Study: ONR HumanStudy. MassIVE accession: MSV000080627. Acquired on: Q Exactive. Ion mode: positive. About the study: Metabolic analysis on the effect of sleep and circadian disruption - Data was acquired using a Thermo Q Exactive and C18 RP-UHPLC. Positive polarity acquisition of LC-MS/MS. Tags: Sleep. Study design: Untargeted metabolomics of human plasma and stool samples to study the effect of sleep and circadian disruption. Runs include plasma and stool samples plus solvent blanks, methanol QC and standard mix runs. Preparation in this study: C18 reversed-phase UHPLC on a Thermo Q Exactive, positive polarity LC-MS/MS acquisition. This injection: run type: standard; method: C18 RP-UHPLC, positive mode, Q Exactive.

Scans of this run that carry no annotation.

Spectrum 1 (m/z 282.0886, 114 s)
<x>92.0493 108.0443 109.0477 124.0869 125.0906 157.0147 158.0065 159.0102 204.0437 205.0468 206.0389 207.0425 213.1133 282.0891</x>
<ab>142 306 90 679 186 55 447 90 71 130 999 212 72 386</ab>

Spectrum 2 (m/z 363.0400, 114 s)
<x>84.9604 180.0465 198.0580 208.0389 226.0492 278.0145 279.0946 317.0440 335.0478 336.0553 344.0598 353.0585 354.0616 363.0429</x>
<ab>68 65 47 228 125 41 51 80 353 54 43 999 182 566</ab>

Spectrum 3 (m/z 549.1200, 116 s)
<x>92.0493 108.0442 124.0869 156.0112 157.0149 174.0226 204.0436 205.0471 206.0388 213.1134 279.0901 280.0929 281.0860</x>
<ab>32 64 189 170 13 11 455 33 13 27 999 152 41</ab>

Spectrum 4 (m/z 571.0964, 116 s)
<x>146.0689 226.0257 293.0127 294.0154 295.0145 301.0395 301.0718 302.0745 303.0680</x>
<ab>36 21 164 20 14 46 999 146 44</ab>

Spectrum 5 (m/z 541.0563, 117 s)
<x>68.0496 92.0493 108.0443 109.0479 116.0276 156.0112 157.0146 158.0065 271.0309 272.0334 273.0265</x>
<ab>11 82 151 11 34 999 66 31 611 82 50</ab>

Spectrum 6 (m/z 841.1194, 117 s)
<x>146.0688 226.0257 293.0127 294.0154 295.0084 301.0718 302.0746 303.0685</x>
<ab>24 15 383 43 19 999 144 29</ab>

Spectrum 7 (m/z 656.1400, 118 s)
<x>207.0291 210.0888 211.0942 228.0989 229.1055 292.8332 324.1214 342.1362 368.1162 386.1212 387.1284</x>
<ab>102 999 108 718 76 63 81 240 227 834 142</ab>

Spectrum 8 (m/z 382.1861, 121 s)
<x>113.0239 131.0340 145.0495 159.0650 164.1067 176.1086 272.0909 304.1165 318.1382 322.1694 323.1717 350.1590 351.1679 382.1855</x>
<ab>38 176 200 999 358 43 176 185 100 200 41 398 49 463</ab>

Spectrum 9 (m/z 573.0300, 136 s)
<x>92.0502 106.0535 108.0443 109.0490 132.0152 156.0113 157.0149 158.0090 159.0123 285.0196 286.0224 287.0167 288.0196 289.0187</x>
<ab>79 28 228 31 30 999 160 185 24 105 66 458 121 70</ab>

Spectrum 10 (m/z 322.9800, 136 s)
<x>72.9847 92.0503 93.0581 94.0655 108.0443 110.0613 130.0184 156.0112 206.1208 285.0197 286.0240 303.9987 307.0017 312.9976</x>
<ab>184 163 235 43 425 47 66 999 164 591 45 178 558 517</ab>

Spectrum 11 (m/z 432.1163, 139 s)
<x>87.1144 119.0865 145.1439 191.8573 193.8618 254.1445 255.1505 286.1355 290.3417 432.1161</x>
<ab>35 32 41 35 34 197 40 219 37 999</ab>

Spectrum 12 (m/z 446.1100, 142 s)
<x>67.0488 135.1050 172.8231 200.0325 225.1416 233.0266 253.1374 254.1458 270.1358 286.1346 446.1043</x>
<ab>25 44 34 33 39 30 139 159 39 173 999</ab>

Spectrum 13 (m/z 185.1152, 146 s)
<x>55.9348 84.9597 102.9701 105.9347 117.9797 123.9454 128.9507 143.9968 146.9614 162.0071 163.0024 163.9401 181.9507 185.1148</x>
<ab>243 999 261 150 157 234 178 195 142 201 110 304 220 209</ab>

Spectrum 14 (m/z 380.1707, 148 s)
<x>63.9995 75.8863 100.0730 144.0541 191.0969 206.1174 207.1210 319.3931 320.1508 335.8671 343.8664 351.1513</x>
<ab>15 15 20 17 171 999 179 18 33 38 19 20</ab>

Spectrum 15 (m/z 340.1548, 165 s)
<x>58.0075 58.0655 58.9698 102.0913 125.0195 179.0870 195.0805 209.0630 221.0614 239.0725 275.1624 276.9576 314.0663</x>
<ab>32 999 28 582 36 66 369 214 82 67 48 59 70</ab>

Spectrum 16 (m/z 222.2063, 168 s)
<x>113.9638 131.9759 137.9653 141.9587 155.9745 156.9824 159.9475 159.9713 174.9953 176.9807 177.9586 194.9941 199.9965 200.9756</x>
<ab>310 151 62 309 573 243 49 303 134 796 427 120 999 507</ab>

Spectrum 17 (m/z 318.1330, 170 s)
<x>163.1015 228.1046 243.0307 272.0956 273.0970 290.1012 291.1100 318.1328</x>
<ab>176 47 45 517 92 999 211 850</ab>

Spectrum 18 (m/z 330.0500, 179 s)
<x>92.0493 93.0582 108.0442 109.0484 127.0518 154.0609 156.0113 156.0787 193.0303 218.0265 245.1031 311.0795 312.0881 330.0533</x>
<ab>188 87 465 32 130 152 598 540 40 92 129 910 150 999</ab>

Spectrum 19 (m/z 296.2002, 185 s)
<x>58.0655 84.9606 105.0711 117.0709 204.9367 207.1205 214.9211 226.9579 232.9279 250.9385 254.9532 256.2663 278.1896 296.1999</x>
<ab>914 51 69 43 49 47 49 45 297 171 53 39 77 999</ab>

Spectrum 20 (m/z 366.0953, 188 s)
<x>65.0451 197.8734 275.8940 285.8766 315.8901 325.8782 343.8863 366.0947</x>
<ab>17 19 25 25 83 21 113 999</ab>

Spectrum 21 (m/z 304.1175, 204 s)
<x>194.9434 195.9438 212.9545 215.0959 216.1014 226.8971 230.0835 244.0998 256.0995 258.1119 259.1153 263.9079 276.1264 304.1176</x>
<ab>115 31 97 71 140 43 30 85 67 999 230 104 90 959</ab>

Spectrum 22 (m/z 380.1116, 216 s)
<x>109.9285 138.0260 146.9785 156.9534 225.9200 312.1227 313.1294 315.8892 334.1038 335.8694</x>
<ab>101 76 87 78 75 999 287 148 662 353</ab>

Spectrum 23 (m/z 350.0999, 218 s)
<x>77.0495 90.9050 90.9769 101.0605 304.1779 334.1103 350.0997</x>
<ab>8 9 14 37 10 16 999</ab>

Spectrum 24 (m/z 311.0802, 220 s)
<x>73.0292 84.9601 108.0455 156.0114 156.0767 238.0891 240.1062 248.9019 266.0805 266.9138 267.0855 284.0912 285.0950 311.0847</x>
<ab>68 64 202 411 489 94 209 76 827 100 70 999 67 639</ab>

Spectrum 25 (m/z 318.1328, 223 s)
<x>69.0241 90.1066 162.0747 186.9092 200.1093 216.1032 244.0963 246.1118 247.1174 271.3248 272.1304 278.1923 313.9798 318.1325</x>
<ab>55 63 61 64 129 171 880 999 100 68 108 79 87 874</ab>

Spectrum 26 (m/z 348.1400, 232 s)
<x>105.0392 159.1986 190.0886 218.1206 276.1261 292.1201 320.1153 348.1439</x>
<ab>27 27 37 182 39 68 95 999</ab>

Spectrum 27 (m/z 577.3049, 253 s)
<x>84.0814 91.0497 91.0549 105.0709 117.0710 191.0883 205.1041 233.1357 234.1379 278.1611 278.1897 279.1927 520.5520</x>
<ab>15 10 56 52 57 40 11 168 13 45 999 252 12</ab>

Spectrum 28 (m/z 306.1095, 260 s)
<x>75.8944 90.9776 112.0510 161.8621 192.9130 202.8977 220.9060 238.9189 243.9257 255.8845 306.1090</x>
<ab>23 24 30 26 33 59 455 95 151 43 999</ab>

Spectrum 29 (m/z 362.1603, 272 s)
<x>57.0706 143.9758 149.0243 204.1051 222.1157 228.0677 232.1358 246.1141 258.1159 274.1096 306.1375 334.1312 334.1694 362.1594</x>
<ab>54 30 48 29 29 32 61 48 41 61 120 54 28 999</ab>

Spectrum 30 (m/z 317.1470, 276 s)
<x>213.1103 214.1132 268.0961 269.0994 270.1021 271.1045 272.1074 286.1064 287.1097 288.1124 289.1148 290.1174</x>
<ab>11 15 104 233 999 212 18 57 127 547 123 11</ab>

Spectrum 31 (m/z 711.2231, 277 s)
<x>298.0736 316.0849 317.0879 328.0846 334.0957 346.0960 360.0749 370.0591 388.0698 398.0909 399.0941 400.0947 416.1014 417.1045</x>
<ab>19 131 20 23 49 20 22 49 17 999 226 25 298 68</ab>

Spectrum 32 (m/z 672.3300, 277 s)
<x>268.0961 269.0994 270.1024 286.1065 287.1097 314.1376 315.1409</x>
<ab>999 178 11 451 82 446 87</ab>

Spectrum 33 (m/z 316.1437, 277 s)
<x>213.1102 268.0961 269.0993 270.1018 271.1044 286.1064 287.1096 288.1121 289.1143</x>
<ab>18 159 999 290 32 53 373 107 11</ab>

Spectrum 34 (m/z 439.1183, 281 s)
<x>87.0449 298.0778 300.8242 316.0852 317.0931 328.0895 334.1019 370.0669 398.0908 399.0956 400.1034 410.2131 416.1024 417.1120</x>
<ab>107 43 26 413 90 27 156 90 999 280 25 25 315 54</ab>

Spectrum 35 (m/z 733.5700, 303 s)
<x>60.0811 86.0964 87.0998 104.1079 124.9998 184.0733 185.0770 186.0778</x>
<ab>25 103 14 11 46 999 108 26</ab>

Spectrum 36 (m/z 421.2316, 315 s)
<x>86.0964 95.0861 125.0011 146.9818 163.0166 174.9923 184.0733 185.0788 203.0476 221.0546 321.1428 339.2234 381.2613 421.2297</x>
<ab>237 22 40 395 27 22 471 24 94 113 280 25 22 999</ab>

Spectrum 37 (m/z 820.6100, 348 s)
<x>57.0706 60.0816 71.0860 86.0964 95.0860 104.1080 125.0013 146.9816 184.0733 185.0770</x>
<ab>14 18 11 186 12 14 39 138 999 61</ab>

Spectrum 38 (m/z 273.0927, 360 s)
<x>64.9170 87.0446 88.0763 150.1039 176.0798 273.0938</x>
<ab>14 19 29 23 17 999</ab>

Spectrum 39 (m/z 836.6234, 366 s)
<x>60.0814 86.0963 87.1001 125.0013 146.9817 184.0504 184.0733 185.0767</x>
<ab>11 204 11 55 127 35 999 70</ab>

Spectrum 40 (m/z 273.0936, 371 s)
<x>56.9884 70.0660 87.0446 88.0763 113.0601 122.9258 150.1036 273.0938</x>
<ab>10 13 16 14 13 12 20 999</ab>

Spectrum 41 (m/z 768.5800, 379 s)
<x>57.0707 60.0816 71.0860 86.0964 124.9999 146.9837 184.0734 185.0766</x>
<ab>18 17 13 150 38 104 999 41</ab>

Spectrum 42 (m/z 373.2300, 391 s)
<x>52.9285 59.0499 90.9766 130.8963 210.9496 327.2269 328.2349</x>
<ab>45 52 999 57 63 839 213</ab>

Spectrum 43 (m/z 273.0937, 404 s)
<x>57.0707 62.9826 87.0445 90.9771 150.1039 233.0798 235.2979 273.0937</x>
<ab>9 10 23 11 25 14 11 999</ab>

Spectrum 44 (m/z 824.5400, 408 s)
<x>59.9036 60.0814 60.9743 67.0549 71.0862 86.0964 146.9816 162.0122 162.9577 184.0733 185.0786 274.7162 477.3671</x>
<ab>15 31 15 23 23 275 241 18 87 999 54 19 21</ab>

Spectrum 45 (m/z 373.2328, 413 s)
<x>67.9228 90.9766 327.2325 328.2361 353.0341</x>
<ab>43 999 806 270 57</ab>

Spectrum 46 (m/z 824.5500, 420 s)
<x>55.0582 71.0738 83.0865 86.0964 88.9013 146.9819 162.9577 184.0734 185.0787 335.0356 490.9634 804.3484</x>
<ab>18 24 23 324 20 297 116 999 46 26 26 27</ab>

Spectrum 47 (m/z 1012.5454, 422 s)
<x>57.0704 83.0862 86.0964 95.0863 146.9818 495.8896 603.1844 625.5248 808.5903</x>
<ab>30 42 397 44 999 35 33 155 59</ab>

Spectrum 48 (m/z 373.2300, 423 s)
<x>54.9740 79.0949 90.9766 93.9402 125.1587 315.9769 327.2260 328.2344</x>
<ab>40 46 994 47 47 51 999 207</ab>

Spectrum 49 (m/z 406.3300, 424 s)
<x>113.9534 135.0038 184.0733 203.0666 264.2705 322.9839 360.3242 406.3301</x>
<ab>55 192 562 65 83 69 678 999</ab>

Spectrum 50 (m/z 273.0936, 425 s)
<x>52.9055 70.0039 87.0446 90.9769 150.1036 233.0781 273.0937</x>
<ab>6 9 14 11 25 13 999</ab>

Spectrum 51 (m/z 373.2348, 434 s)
<x>52.9018 60.0589 90.9766 95.8745 163.1932 267.2268 327.2260 328.2318 373.2383</x>
<ab>34 38 999 37 46 48 881 132 260</ab>

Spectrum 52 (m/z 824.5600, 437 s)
<x>71.0733 86.0973 95.0862 125.0006 146.9836 162.9579 184.0734 185.0785 687.8947</x>
<ab>21 300 23 39 211 111 999 69 23</ab>

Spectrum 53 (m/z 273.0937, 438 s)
<x>86.0688 87.0446 90.9770 118.0591 150.1039 156.0728 189.0801 233.1132 273.0938</x>
<ab>8 17 11 10 17 9 9 10 999</ab>

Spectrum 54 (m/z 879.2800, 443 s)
<x>86.0973 91.0574 146.9818 163.0628 181.0710 184.0735 223.0640 225.0462 237.0790 238.0572 238.0796 239.0805 299.0604 311.0972</x>
<ab>21 17 30 19 39 81 24 14 999 12 248 112 14 41</ab>

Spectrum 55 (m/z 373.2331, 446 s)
<x>51.9019 90.9766 199.1818 237.1144 313.6763 327.2263 328.2342</x>
<ab>34 999 47 51 48 898 199</ab>

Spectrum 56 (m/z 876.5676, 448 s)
<x>67.0545 71.0858 81.0700 86.0964 95.0854 109.1024 146.9818 181.0712 184.0734 223.0642 237.0790 311.0979 625.5156 808.5815</x>
<ab>24 26 40 180 40 22 430 44 99 27 999 49 32 31</ab>

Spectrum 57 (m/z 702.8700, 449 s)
<x>90.9765 104.0430 125.1488 158.9642 184.0762 226.9512 294.9383 362.9294</x>
<ab>809 48 50 580 388 999 58 71</ab>

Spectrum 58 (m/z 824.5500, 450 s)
<x>57.0708 59.0066 60.0815 86.0965 143.1186 145.0432 146.9838 162.9570 184.0735 310.7896 383.9070 573.4902 693.9413</x>
<ab>33 30 25 337 30 29 212 103 999 31 33 38 38</ab>

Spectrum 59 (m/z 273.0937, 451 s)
<x>87.0447 91.9244 135.8970 150.1039 192.2215 233.0778 273.0938</x>
<ab>47 10 11 24 11 16 999</ab>

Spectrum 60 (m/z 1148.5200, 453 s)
<x>86.0973 146.9819 184.0752 220.1205 277.3461 343.0226 606.0865 773.2596 780.1021 808.5875 949.3610</x>
<ab>475 999 107 52 54 53 52 54 60 57 61</ab>

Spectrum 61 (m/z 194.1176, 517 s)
<x>58.0661 89.0608 109.9601 113.9653 131.9528 135.0460 141.9726 142.9803 149.0618 149.9638 170.9758 172.9530 172.9803 194.1211</x>
<ab>159 131 316 150 100 509 144 134 85 180 290 138 165 999</ab>
